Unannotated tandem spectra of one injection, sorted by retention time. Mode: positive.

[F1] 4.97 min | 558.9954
mass,Relative intensity
133.085,78
155.070,10
177.111,61
199.125,9
221.136,20
239.147,19
283.173,20
327.200,21
371.221,16
407.912,10
415.252,12
432.280,11
459.284,12
503.304,17
539.982,60
540.317,35
540.652,13
545.657,69
545.992,100
546.325,35
546.663,18
547.305,13
547.651,12
551.332,47
551.668,38
552.007,17
552.989,12
557.010,17

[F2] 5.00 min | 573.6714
mass,Relative intensity
131.068,15
133.085,90
134.088,14
177.110,47
178.113,12
195.123,22
221.139,21
239.150,15
265.161,13
283.174,18
327.203,16
415.250,23
459.280,20
476.309,14
554.661,32
554.989,34
555.331,21
560.336,100
560.668,66
561.004,46
561.338,25
564.358,13
566.010,54
566.346,67
566.680,27
567.013,23
567.665,14
567.993,12

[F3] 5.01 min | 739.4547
mass,Relative intensity
113.058,18
131.072,21
133.085,100
175.097,12
177.111,51
219.127,13
221.140,12
239.149,25
265.162,17
283.176,30
327.200,25
333.063,20
344.226,11
345.230,11
371.227,31
388.254,24
389.250,12
415.251,17
459.275,18
476.307,10
481.259,19
652.422,11
730.439,12
732.438,11
733.442,14
733.782,22
734.117,22
739.462,17

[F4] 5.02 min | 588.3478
mass,Relative intensity
111.044,12
113.059,12
131.068,12
133.085,100
177.112,33
195.120,14
221.139,19
239.149,19
283.172,14
393.208,13
503.300,14
569.332,28
569.668,30
570.007,27
575.010,94
575.344,68
575.674,29
576.014,19
576.669,14
576.993,13
580.686,75
581.017,58
581.355,32
581.680,16
582.337,13
582.676,13
586.368,24
586.696,27

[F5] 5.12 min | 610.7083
mass,Relative intensity
133.087,6
177.114,9
202.082,8
279.150,5
283.182,7
313.151,12
321.159,7
322.158,4
325.153,16
343.165,6
365.148,100
366.149,20
446.244,4
490.233,25
491.234,5
506.188,4

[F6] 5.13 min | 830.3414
mass,Relative intensity
124.072,7
133.085,17
177.111,13
180.102,100
181.106,10
283.183,12
300.198,7
301.153,13
302.162,6
303.168,69
304.173,14
305.159,7
309.193,6
371.229,8
388.253,10
391.104,12
403.092,22
404.097,9
432.287,11
459.286,7
476.299,8
503.309,10
528.179,23
529.185,9
530.189,9
816.483,6
828.321,6
830.344,28

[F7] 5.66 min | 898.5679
mass,Relative intensity
189.168,6
355.261,100
356.266,25
357.269,6
373.274,43
374.281,11
391.284,12
410.283,6
426.323,67
427.264,12
427.327,22
428.328,9
431.271,18
490.331,6
491.329,18
492.341,5

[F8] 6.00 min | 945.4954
mass,Relative intensity
429.258,16
430.264,5
479.200,4
517.243,6
518.244,8
539.223,100
540.230,32
541.229,5
945.493,14

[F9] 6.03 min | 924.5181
mass,Relative intensity
231.096,7
245.116,14
249.119,6
283.132,6
297.152,8
351.194,11
375.202,7
379.184,10
397.198,8
403.187,9
421.200,8
439.201,12
499.236,13
500.240,6
514.248,5
517.241,100
517.309,7
518.249,24
519.248,8
922.003,39
923.008,14

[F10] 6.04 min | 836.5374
mass,Relative intensity
355.252,4
409.281,5
429.261,100
430.264,28
431.262,6
432.287,5
447.278,5
836.537,16

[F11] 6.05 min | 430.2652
mass,Relative intensity
355.252,16
430.263,100

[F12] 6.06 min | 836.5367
mass,Relative intensity
408.283,4
425.305,4
427.249,7
429.262,100
430.267,35
431.269,6
447.274,12
836.533,14

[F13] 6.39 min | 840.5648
mass,Relative intensity
355.264,6
356.268,8
431.278,100
432.280,27
433.284,5
449.288,4
820.598,4
840.567,17

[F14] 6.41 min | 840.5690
mass,Relative intensity
355.264,4
356.267,7
431.278,100
432.281,25
433.283,5
840.569,14

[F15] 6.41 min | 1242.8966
mass,Relative intensity
355.262,38
356.268,15
373.273,100
374.277,21
375.276,8
391.284,18
409.290,7
426.321,94
427.325,19
428.322,5
431.275,15
799.571,10
800.579,8
817.583,51
818.585,22
819.615,10
820.592,6
834.610,81
835.611,66
836.617,23
839.576,8

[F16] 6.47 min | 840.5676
mass,Relative intensity
356.266,8
357.265,5
373.274,5
427.327,4
428.328,4
429.257,6
431.277,100
432.280,44
433.286,5
449.283,8
819.583,5
840.568,14

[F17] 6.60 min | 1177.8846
mass,Relative intensity
339.269,7
357.279,100
358.283,26
375.290,20
376.291,6
749.573,7
750.568,4
767.581,9
785.589,11
786.093,5
786.594,6

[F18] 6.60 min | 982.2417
mass,Relative intensity
229.197,5
339.268,5
357.279,100
358.281,30
359.288,4
375.288,15
376.292,7
589.949,4
749.562,6
767.586,4
785.598,14
786.098,10
786.592,7

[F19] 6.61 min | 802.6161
mass,Relative intensity
149.129,4
161.131,5
175.147,11
215.178,9
243.210,4
261.181,4
339.269,6
340.270,5
357.278,93
358.280,28
375.289,19
392.313,8
410.325,100
411.328,23
412.336,5
415.281,10

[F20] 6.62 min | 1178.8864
mass,Relative intensity
321.262,5
339.269,10
340.278,9
357.277,100
358.282,34
375.290,19
376.300,8
749.570,17
750.573,6
767.578,9
768.572,7
769.575,5
785.592,15
786.597,6
787.562,6
1178.899,4

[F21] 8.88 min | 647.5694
mass,Relative intensity
324.288,51
325.292,11
345.237,100
346.271,80
347.273,10
348.274,5
644.490,4
645.500,5

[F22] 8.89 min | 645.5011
mass,Relative intensity
324.288,16
345.236,100
346.269,38
347.273,11

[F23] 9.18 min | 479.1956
mass,Relative intensity
135.113,5
165.091,39
166.093,8
205.118,6
317.242,5
343.221,100
344.225,18
443.359,5

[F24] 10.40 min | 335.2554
mass,Relative intensity
158.965,5
335.253,100

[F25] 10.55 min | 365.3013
mass,Relative intensity
158.961,5
363.285,67
365.301,100

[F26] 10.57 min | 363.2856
mass,Relative intensity
158.963,11
363.285,100

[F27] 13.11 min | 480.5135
mass,Relative intensity
228.228,5
256.260,19
257.264,5
284.297,6
480.514,100

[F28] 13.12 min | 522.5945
mass,Relative intensity
480.506,5
522.596,100

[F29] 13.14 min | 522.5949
mass,Relative intensity
270.315,12
481.512,6
522.595,100

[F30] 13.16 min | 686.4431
mass,Relative intensity
223.057,28
355.076,26
371.104,26
441.204,32
497.276,34
498.288,28
665.446,32
666.477,28
667.468,26
686.441,100

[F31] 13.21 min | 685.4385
mass,Relative intensity
225.051,5
267.003,6
440.207,10
495.276,10
496.278,11
497.268,14
551.314,8
552.341,6
553.332,7
608.387,7
664.462,13
665.466,24
666.459,9
685.440,100

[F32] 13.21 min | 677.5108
mass,Relative intensity
200.955,5
383.142,14
439.204,21
440.200,6
495.267,68
496.271,11
551.330,20
552.334,7
607.392,8
608.397,5
663.456,100
664.458,23
677.512,7

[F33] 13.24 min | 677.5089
mass,Relative intensity
383.136,7
439.203,25
440.206,5
472.904,5
495.266,70
496.271,13
551.329,19
552.334,9
607.391,17
663.455,100
664.452,22
677.513,9

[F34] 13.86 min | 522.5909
mass,Relative intensity
270.309,7
522.591,100

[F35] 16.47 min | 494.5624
mass,Relative intensity
242.287,8
270.317,3
494.563,100

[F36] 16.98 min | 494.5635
mass,Relative intensity
226.948,3
243.283,3
270.316,3
271.314,3
494.563,100

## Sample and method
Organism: Homo sapiens
Acquired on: maXis
Study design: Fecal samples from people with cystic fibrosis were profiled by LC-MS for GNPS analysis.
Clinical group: cystic fibrosis
Material: feces
Dataset: CF Fecal study
Accession: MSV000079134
